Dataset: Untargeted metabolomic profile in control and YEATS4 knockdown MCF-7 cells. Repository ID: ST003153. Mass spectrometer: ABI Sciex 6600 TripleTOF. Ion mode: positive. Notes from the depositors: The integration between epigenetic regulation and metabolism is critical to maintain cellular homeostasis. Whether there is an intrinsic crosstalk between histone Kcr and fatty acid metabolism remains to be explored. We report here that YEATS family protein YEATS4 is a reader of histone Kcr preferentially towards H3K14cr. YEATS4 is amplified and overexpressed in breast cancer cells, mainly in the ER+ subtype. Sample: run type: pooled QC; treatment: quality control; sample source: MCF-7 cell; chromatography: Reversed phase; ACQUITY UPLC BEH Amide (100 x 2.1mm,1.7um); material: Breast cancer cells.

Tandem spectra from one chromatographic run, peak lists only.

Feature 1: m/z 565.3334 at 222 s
strong (>30%): 341.3179 444.9765 474.9871
medium (5-30%): 47.9408 53.9807 71.0861 80.8826 384.9619 402.9666 565.3372

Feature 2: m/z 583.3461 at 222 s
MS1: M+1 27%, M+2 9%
strong (>30%): 155.0142 341.3179
medium (5-30%): 95.0910 109.1041 111.1200 267.2770 317.0703 421.2963 429.3448 565.3272

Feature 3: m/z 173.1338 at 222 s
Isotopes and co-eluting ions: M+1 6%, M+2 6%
strong (>30%): 42.0366 86.0981
medium (5-30%): 43.0568 44.0511 55.0203 59.0626 69.0744 71.0672 73.0727 127.1293

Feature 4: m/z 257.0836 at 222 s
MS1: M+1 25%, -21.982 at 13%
strong (>30%): 98.9781
medium (5-30%): 71.9538 84.0140 86.1007 112.9258 138.0237 140.9215 154.9390 185.0324 257.0830

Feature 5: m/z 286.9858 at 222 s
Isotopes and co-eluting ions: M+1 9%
strong (>30%): 154.9408 196.9562 198.9632 214.9606
medium (5-30%): 81.0458 98.9767 112.0583 112.9273 121.1003 172.9500

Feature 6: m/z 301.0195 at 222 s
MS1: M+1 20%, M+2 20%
strong (>30%): 138.9581 150.9676 182.9964 210.9819
medium (5-30%): 59.0604 71.9466 192.9806 214.9627 222.9856 228.9939

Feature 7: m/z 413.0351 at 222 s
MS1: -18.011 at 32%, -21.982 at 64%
strong (>30%): 250.9749 323.0011
medium (5-30%): 84.0823 105.0960 120.0864 127.9848 149.9970 168.0105 268.9892 353.0039

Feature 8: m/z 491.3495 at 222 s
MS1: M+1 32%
strong (>30%): 246.1756
medium (5-30%): 85.0321 124.9881 168.9791 176.1566 181.2099 187.1028 307.7876 320.0905 322.9784

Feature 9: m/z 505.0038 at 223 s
strong (>30%): 354.9447 372.9549 384.9537 444.9765
medium (5-30%): 57.0814 80.9876 85.8662 224.1729 228.2884 246.1888

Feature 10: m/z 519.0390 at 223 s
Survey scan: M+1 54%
strong (>30%): 368.9759 459.0190
medium (5-30%): 93.8970 95.9302 97.0595 121.0787 338.9670 356.9784 414.9798 429.0159

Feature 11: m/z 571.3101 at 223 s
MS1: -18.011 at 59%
strong (>30%): 311.2689
medium (5-30%): 69.0686 111.1186 129.1017 130.1722 155.0090 165.9456 390.9632 459.0220 554.7083

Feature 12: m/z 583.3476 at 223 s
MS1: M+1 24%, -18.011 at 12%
strong (>30%): 155.0160 341.3179
medium (5-30%): 67.0524 97.1024 109.1071 267.2747 311.2713 317.0728 421.2877 429.3333

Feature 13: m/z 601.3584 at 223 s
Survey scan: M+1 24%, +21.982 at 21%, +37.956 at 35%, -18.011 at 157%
strong (>30%): 341.3179
medium (5-30%): 155.0160 267.2771 317.0728 421.2934 565.3406
weak (<5%): 335.0790 342.3130 429.3420 430.3472

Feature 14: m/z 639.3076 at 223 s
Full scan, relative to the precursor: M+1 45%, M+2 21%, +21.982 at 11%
strong (>30%): 341.3205
medium (5-30%): 112.9557 172.1802 195.8907 200.7732 349.9818 362.3034 421.3050 459.2298 566.3335

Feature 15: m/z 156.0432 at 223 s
strong (>30%): 56.9689 91.0590 109.0513 110.0737 118.0667 119.0767 150.0848
medium (5-30%): 68.0550 83.0660 85.0775

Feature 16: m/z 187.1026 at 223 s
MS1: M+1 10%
strong (>30%): 56.9668 85.0321 100.9904
medium (5-30%): 58.9935 83.0673 88.0218 98.0046 103.0087 125.0604 162.2121

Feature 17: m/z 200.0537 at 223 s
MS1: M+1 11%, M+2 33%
strong (>30%): 98.9767 118.0682 119.0767 154.0481
medium (5-30%): 91.0550
weak (<5%): 113.0169 137.0200 141.0166

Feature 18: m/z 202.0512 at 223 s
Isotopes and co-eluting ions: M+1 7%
strong (>30%): 118.0697 119.0751 156.0430
medium (5-30%): 91.0577 98.9795 154.0481
weak (<5%): 77.0415 117.0610 139.0178 143.0113

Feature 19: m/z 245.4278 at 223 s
strong (>30%): 85.0308
medium (5-30%): 112.0538 113.0573
weak (<5%): 57.0718 60.0833

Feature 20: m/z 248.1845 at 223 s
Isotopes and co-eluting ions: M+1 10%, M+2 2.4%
strong (>30%): 85.0308 86.0355 87.0356
weak (<5%): 57.0347 60.0811 144.1075 146.1102

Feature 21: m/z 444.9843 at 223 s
strong (>30%): 85.0295 86.0329 87.0343 278.9541 312.9398
medium (5-30%): 59.0604 96.0472 144.0990 164.9911 235.9081

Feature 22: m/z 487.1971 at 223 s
strong (>30%): 112.0538
medium (5-30%): 244.1007

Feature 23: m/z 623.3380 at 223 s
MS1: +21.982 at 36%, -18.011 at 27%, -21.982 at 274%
strong (>30%): 112.0523
medium (5-30%): 244.1007 623.3385
weak (<5%): 265.0142 283.0367 341.3205 357.0527 363.3099 443.2676 510.0442

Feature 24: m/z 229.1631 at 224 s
strong (>30%): 70.0672 86.0981 116.0777
medium (5-30%): 56.9657 69.0767 100.9946 115.9672 146.9284 156.9730 183.1047

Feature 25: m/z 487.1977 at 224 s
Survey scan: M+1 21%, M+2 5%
strong (>30%): 112.0538
medium (5-30%): 244.1027

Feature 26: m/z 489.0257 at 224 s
strong (>30%): 112.0538
medium (5-30%): 113.0572 244.0983
weak (<5%): 114.0561 245.1072 338.9695 429.0011

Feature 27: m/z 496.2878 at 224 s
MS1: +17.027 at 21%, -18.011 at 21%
strong (>30%): 311.2786
medium (5-30%): 60.0473 69.0720 70.0307 81.0723 88.0415 95.0910 97.1065 112.0538 237.2309

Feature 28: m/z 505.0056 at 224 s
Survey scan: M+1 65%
strong (>30%): 354.9525 384.9645 444.9852
medium (5-30%): 311.2687 312.9371 372.9628 391.2437 402.9806 462.9958
weak (<5%): 145.1875

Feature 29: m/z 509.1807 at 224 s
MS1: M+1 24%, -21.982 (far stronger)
strong (>30%): 266.0835
medium (5-30%): 134.0374

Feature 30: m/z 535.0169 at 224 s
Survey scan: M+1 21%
strong (>30%): 384.9562 474.9900
medium (5-30%): 266.0812 292.0876 342.9450 354.9339 402.9636 414.9710 430.1954 444.9911

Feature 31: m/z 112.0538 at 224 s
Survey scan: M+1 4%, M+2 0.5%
strong (>30%): 68.0144 95.0266
medium (5-30%): 40.0194 43.0310 52.0195 67.0328 69.0452 94.0427 112.0523
weak (<5%): 42.0365

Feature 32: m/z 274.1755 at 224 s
strong (>30%): 60.0844 71.0482 72.0801 85.0295 109.0527 133.0533 150.0847
medium (5-30%): 41.0420 43.0568 82.0432

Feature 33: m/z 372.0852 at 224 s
strong (>30%): 70.0637 112.0538 129.0841 150.0089 198.9869 222.0233 227.9720 240.0401 240.9926 271.0073

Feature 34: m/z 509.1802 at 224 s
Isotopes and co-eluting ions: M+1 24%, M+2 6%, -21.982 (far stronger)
strong (>30%): 266.0812
medium (5-30%): 134.0374

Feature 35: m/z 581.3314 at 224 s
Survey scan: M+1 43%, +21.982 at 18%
strong (>30%): 155.0194 265.2635 266.0858 339.2956
medium (5-30%): 98.9837 134.0358 247.2505 317.0827 419.2649 459.0308

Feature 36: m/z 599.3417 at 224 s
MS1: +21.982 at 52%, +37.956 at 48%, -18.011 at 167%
strong (>30%): 339.2981
medium (5-30%): 98.9865 155.0089 243.0368 265.2589 317.0752 335.0891 340.3137 427.3174 478.9770

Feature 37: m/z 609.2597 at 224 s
strong (>30%): 339.3059 459.0157 609.2607
medium (5-30%): 112.0523 156.1026 243.8481 429.1903 450.2688 465.1998 563.3239

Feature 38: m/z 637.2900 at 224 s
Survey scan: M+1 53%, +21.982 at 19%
strong (>30%): 457.2140 609.2607
medium (5-30%): 184.0777 185.0744 195.1694 322.1377 435.2441 475.2227 526.1980 538.5457

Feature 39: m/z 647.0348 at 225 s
strong (>30%): 496.9760 557.0140 587.0067 637.2960
medium (5-30%): 66.9626 112.0508 387.2980 404.1692 466.9565 526.9688

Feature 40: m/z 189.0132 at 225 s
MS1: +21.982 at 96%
strong (>30%): 98.9794
medium (5-30%): 56.9688 71.9536 72.0753 84.0860 91.0535 100.9974 106.9103 128.9675 162.0741

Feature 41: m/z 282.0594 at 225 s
strong (>30%): 98.9766 150.9708
medium (5-30%): 54.9723 58.9967 76.9255 81.9998 83.0019 95.9796 168.9807 236.0395

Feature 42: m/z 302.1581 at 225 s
strong (>30%): 59.0614 112.0522
weak (<5%): 42.0365 70.0660 85.0307

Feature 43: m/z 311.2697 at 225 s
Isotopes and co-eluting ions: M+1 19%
strong (>30%): 57.0346 59.0593 69.0731 83.0851 97.1022 107.0891 109.1025 112.0522 121.1063 182.9923

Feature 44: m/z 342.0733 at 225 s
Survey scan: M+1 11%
strong (>30%): 150.0036 210.0253 210.9836 228.9936
medium (5-30%): 98.9780 112.0537 168.0084 222.0272 240.9967 301.0173

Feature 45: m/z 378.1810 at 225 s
strong (>30%): 120.0831 150.0088 179.1120 201.1116 228.9936 229.1063
medium (5-30%): 41.9545 59.0582 62.8943 70.0695

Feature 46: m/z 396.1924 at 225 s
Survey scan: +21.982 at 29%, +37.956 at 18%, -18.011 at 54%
strong (>30%): 120.0846
medium (5-30%): 229.1106 249.1344
weak (<5%): 60.0451 63.8834 112.0566 207.1189 267.1503 318.1619 378.1807

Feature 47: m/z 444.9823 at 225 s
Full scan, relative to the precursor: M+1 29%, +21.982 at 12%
strong (>30%): 120.0846 312.9418 384.9586
medium (5-30%): 144.0617 147.0679 210.8999 214.9521 242.8044 251.1638 262.3096

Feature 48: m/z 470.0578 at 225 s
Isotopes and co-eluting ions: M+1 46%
strong (>30%): 277.9969 338.0125 338.9872 368.9888 410.0469 429.0036
medium (5-30%): 48.9335 70.0671 86.1019 88.0401

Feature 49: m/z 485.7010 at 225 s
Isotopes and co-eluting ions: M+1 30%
strong (>30%): 202.2572 312.9269 354.9468 384.9558 426.0165
medium (5-30%): 81.9439 112.0492 113.9660 226.0154 256.0988

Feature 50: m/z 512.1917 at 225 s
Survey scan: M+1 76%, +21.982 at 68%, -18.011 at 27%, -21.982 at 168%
strong (>30%): 112.0537
medium (5-30%): 81.0507 100.1152 137.0527 154.9038 167.0479 197.7990 244.1135 269.0948 327.2121

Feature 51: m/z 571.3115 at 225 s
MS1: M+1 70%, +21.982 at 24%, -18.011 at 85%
strong (>30%): 311.2733
medium (5-30%): 86.9031 141.1633 155.0105 156.9799 185.0742 328.2399 386.2999 450.9844 481.0025

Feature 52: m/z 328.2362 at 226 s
strong (>30%): 70.0683 198.9669 214.9583
medium (5-30%): 72.0836 86.1006 98.9808 116.0760 154.9353 169.1378 183.1596

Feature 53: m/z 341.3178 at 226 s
strong (>30%): 214.9665
medium (5-30%): 57.0718 71.0884 76.9255 85.1033 86.0993 95.0868 112.0566 247.2569 257.9780

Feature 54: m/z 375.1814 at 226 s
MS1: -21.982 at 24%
strong (>30%): 226.9608 244.9706 256.9790 357.1664 375.1804
medium (5-30%): 130.0614 184.9480 214.9686 238.0062 248.9636

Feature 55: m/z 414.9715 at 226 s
strong (>30%): 244.0915 256.9767 262.9792 278.9561 324.9965
medium (5-30%): 120.0877 121.0939 212.9745 216.0352 222.8594

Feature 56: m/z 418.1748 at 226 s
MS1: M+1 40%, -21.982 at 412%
strong (>30%): 316.9948 317.1249 418.1689
medium (5-30%): 184.9480 226.9608 244.9772 256.9790 299.1063 335.0090 356.1791

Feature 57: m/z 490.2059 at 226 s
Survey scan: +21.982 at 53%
strong (>30%): 112.0522 113.0556 430.0055
medium (5-30%): 114.0635 182.0525 226.7745 244.9596 317.0023 338.9743 368.9888

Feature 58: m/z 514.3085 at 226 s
strong (>30%): 44.0640 100.8562 112.0507 143.0850 148.0701 155.0927 171.1322 268.1758 339.2434 514.3085

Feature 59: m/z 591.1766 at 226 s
strong (>30%): 112.0551 314.2882
medium (5-30%): 149.1151 220.2717 244.1047 268.1827 313.2999 336.0903 348.0883 368.0041

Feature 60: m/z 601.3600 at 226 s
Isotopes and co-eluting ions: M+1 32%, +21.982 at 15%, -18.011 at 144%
strong (>30%): 341.3174
medium (5-30%): 155.0140 335.0914
weak (<5%): 267.2766 317.0824 342.3177 421.2841 422.2828 565.3464 601.3664
